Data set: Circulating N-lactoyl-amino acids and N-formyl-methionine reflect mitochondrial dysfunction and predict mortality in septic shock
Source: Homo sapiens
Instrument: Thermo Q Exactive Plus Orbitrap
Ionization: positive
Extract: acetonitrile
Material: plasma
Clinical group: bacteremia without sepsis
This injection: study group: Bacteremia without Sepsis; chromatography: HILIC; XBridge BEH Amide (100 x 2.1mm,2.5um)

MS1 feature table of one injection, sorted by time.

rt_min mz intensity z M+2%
2.78 271.165 1.9e5 1 -
2.78 142.061 1.1e5 - -
2.78 387.176 1.1e5 - -
2.78 665.349 7.7e4 - -
2.78 648.322 6.2e4 1 -
2.78 604.293 5.7e4 1 -
2.78 267.077 5.4e4 - -
2.78 146.081 4.5e4 - -
2.78 275.075 3.1e4 - -
2.80 235.119 2.9e5 1 -
2.80 128.082 2.8e5 - -
2.80 212.103 4.2e4 - -
2.82 137.046 1.5e5 - -
2.82 167.074 6.4e4 - -
2.86 360.274 3.2e5 - -
2.86 140.082 2.2e5 1 -
2.86 293.147 1.2e5 1 -
2.86 85.028 1.1e5 - -
2.86 291.222 9.2e4 - -
2.86 291.219 9.0e4 - -
2.86 409.108 4.4e4 - -
2.86 430.087 4.4e4 - -
2.86 288.204 3.5e4 - -
2.86 372.154 3.2e4 - -
2.86 393.079 3.0e4 - -
2.88 132.987 1.9e5 - -
2.88 414.113 1.4e5 1 -
2.88 135.997 8.7e4 - -
2.88 150.128 5.5e4 - -
2.88 298.201 5.0e4 - -
2.88 346.241 2.9e4 - -
2.90 245.186 3.3e4 - -
2.92 538.280 1.4e5 1 -
2.92 361.277 6.8e4 - -
2.96 450.321 5.2e5 1 -
2.96 502.295 3.9e5 1 7
2.96 88.076 3.6e5 - -
2.96 166.072 1.8e5 - -
2.96 433.314 1.7e5 - -
2.96 180.065 1.1e5 - -
2.96 359.124 9.9e4 1 -
2.96 143.081 8.1e4 - -
2.96 560.262 6.5e4 - -
2.96 494.285 6.5e4 1 -
2.96 337.212 5.4e4 - -
2.96 336.135 5.0e4 - -
2.96 477.213 4.6e4 - -
2.96 108.056 4.3e4 - -
2.96 177.999 4.1e4 - -
2.96 430.161 3.6e4 - -
2.96 174.055 3.1e4 - -
2.99 154.061 8.5e5 1 -
2.99 286.103 5.9e5 1 -
2.99 324.059 5.0e5 1 6
2.99 414.300 3.9e5 - -
2.99 112.051 3.0e5 - -
2.99 472.303 3.0e5 1 5
2.99 283.103 2.9e5 1 -
2.99 321.059 2.6e5 1 -
2.99 479.229 1.9e5 1 -
2.99 581.239 1.4e5 - -
2.99 467.348 9.2e4 1 -
2.99 141.139 8.9e4 - -
2.99 107.967 8.7e4 - -
2.99 197.084 6.1e4 - -
2.99 488.277 5.7e4 1 -
2.99 605.236 5.4e4 1 -
2.99 215.070 5.4e4 - -
2.99 583.756 4.9e4 - -
2.99 188.054 4.6e4 - -
2.99 265.116 4.0e4 - -
2.99 288.087 3.5e4 - -
2.99 127.039 3.3e4 - -
2.99 115.087 3.3e4 - -
2.99 354.227 2.9e4 - -
3.01 151.061 7.9e5 1 -
3.01 305.085 6.9e5 1 -
3.01 136.062 2.0e5 - -
3.01 341.157 2.0e5 1 -
3.01 135.092 4.6e4 - -
3.01 386.124 4.2e4 - -
3.01 344.156 3.7e4 - -
3.01 251.052 3.5e4 - -
3.01 500.179 3.4e4 - -
3.01 187.108 3.3e4 - -
3.01 185.092 3.2e4 - -
3.05 202.180 3.1e5 1 -
3.05 246.108 1.6e5 - -
3.05 145.076 4.4e4 - -
3.07 128.953 1.2e5 - -
3.07 144.927 3.7e4 - -
3.07 279.132 3.1e4 - -
3.09 305.197 1.6e5 - -
3.09 104.992 1.5e5 - -
3.09 441.124 8.7e4 - -
3.09 308.184 8.5e4 - -
3.09 224.029 7.5e4 - -
3.09 269.126 5.6e4 - -
3.09 285.071 4.0e4 - -
3.11 138.043 5.1e5 - -
3.11 181.009 3.8e5 - -
3.11 200.054 2.5e5 - -
3.11 160.025 1.3e5 - -
3.11 174.102 1.2e5 - -
3.11 286.188 8.0e4 - -
3.11 196.984 7.5e4 - -
3.11 311.040 6.2e4 - -
3.11 761.300 4.2e4 - -
3.11 99.066 3.7e4 - -
3.11 199.001 3.6e4 - -
3.11 287.198 3.1e4 - -
3.13 498.189 1.1e5 1 -
3.13 641.307 3.7e4 - -
3.15 195.099 2.9e5 - -
3.15 82.945 1.5e5 - -
3.15 272.086 1.3e5 - -
3.15 226.068 1.2e5 - -
3.15 325.017 1.2e5 - -
3.15 127.123 7.6e4 - -
3.15 267.008 6.5e4 - -
3.15 289.041 3.9e4 - -
3.15 582.326 3.5e4 - -
3.17 257.113 6.0e5 1 -
3.17 188.070 5.3e5 - -
3.17 80.948 4.2e5 - -
3.17 402.284 2.5e5 1 -
3.17 190.050 2.1e5 - -
3.17 96.922 2.0e5 - -
3.17 186.076 1.9e5 - -
3.17 765.332 1.9e5 1 -
3.17 274.201 1.8e5 - -
3.17 396.162 1.4e5 - -
3.17 110.035 1.4e5 - -
3.17 267.059 1.2e5 - -
3.17 337.142 8.8e4 - -
3.17 83.278 7.4e4 - -
3.17 101.071 6.7e4 - -
3.17 360.202 6.3e4 - -
3.17 73.076 4.6e4 - -
3.17 490.207 4.5e4 - -
3.17 180.102 4.3e4 - -
3.17 318.209 3.4e4 - -
3.19 245.077 5.2e5 - -
3.19 475.209 2.6e5 1 -
3.19 251.101 2.5e5 - -
3.19 193.162 2.1e5 - -
3.19 479.202 2.0e5 - -
3.19 152.022 1.9e5 - -
3.19 759.286 1.7e5 1 -
3.19 105.033 1.4e5 - -
3.19 158.118 9.9e4 - -
3.19 400.197 8.2e4 - -
3.19 399.162 7.9e4 - -
3.19 230.140 7.5e4 - -
3.19 196.865 6.3e4 - -
3.19 212.103 6.0e4 - -
3.21 370.172 4.6e5 - -
3.21 104.107 7.9e4 - -
3.23 80.049 4.7e5 - -
3.23 249.107 3.5e5 - -
3.23 258.108 3.0e5 - -
3.23 86.071 2.3e5 - -
3.25 172.119 7.9e5 - -
3.25 114.059 7.6e5 - -
3.25 114.080 7.1e5 - -
3.25 114.076 5.2e5 - -
3.25 371.166 5.0e5 - -
3.25 99.043 2.1e5 - -
3.25 155.093 1.3e5 - -
3.25 332.232 8.6e4 - -
3.25 480.205 7.7e4 - -
3.25 186.069 7.1e4 - -
3.25 427.324 6.7e4 - -
3.27 302.196 3.0e5 - -
3.27 71.048 1.0e5 - -
3.27 256.820 5.1e4 - -
3.29 208.072 1.0e5 - -
3.29 454.292 7.1e4 - -
3.29 208.133 6.6e4 - -
3.31 86.071 3.3e5 - -
3.31 279.131 2.6e5 - -
3.31 284.185 2.4e5 - -
3.31 92.037 1.2e5 - -
3.31 105.034 7.8e4 - -
3.31 82.053 7.6e4 - -
3.31 402.270 6.3e4 - -
3.31 79.006 4.8e4 - -
3.33 114.085 1.9e5 - -
3.33 111.055 1.8e5 - -
3.33 114.100 1.5e5 - -
3.33 167.069 9.0e4 - -
3.33 79.228 7.5e4 - -
3.33 102.066 5.5e4 - -
3.35 547.304 2.5e5 - -
3.35 255.145 1.0e5 - -
3.35 658.066 9.3e4 - -
3.35 784.583 6.5e4 - -
3.37 330.227 6.8e5 1 -
3.37 287.139 2.0e5 - -
3.37 127.123 1.1e5 - -
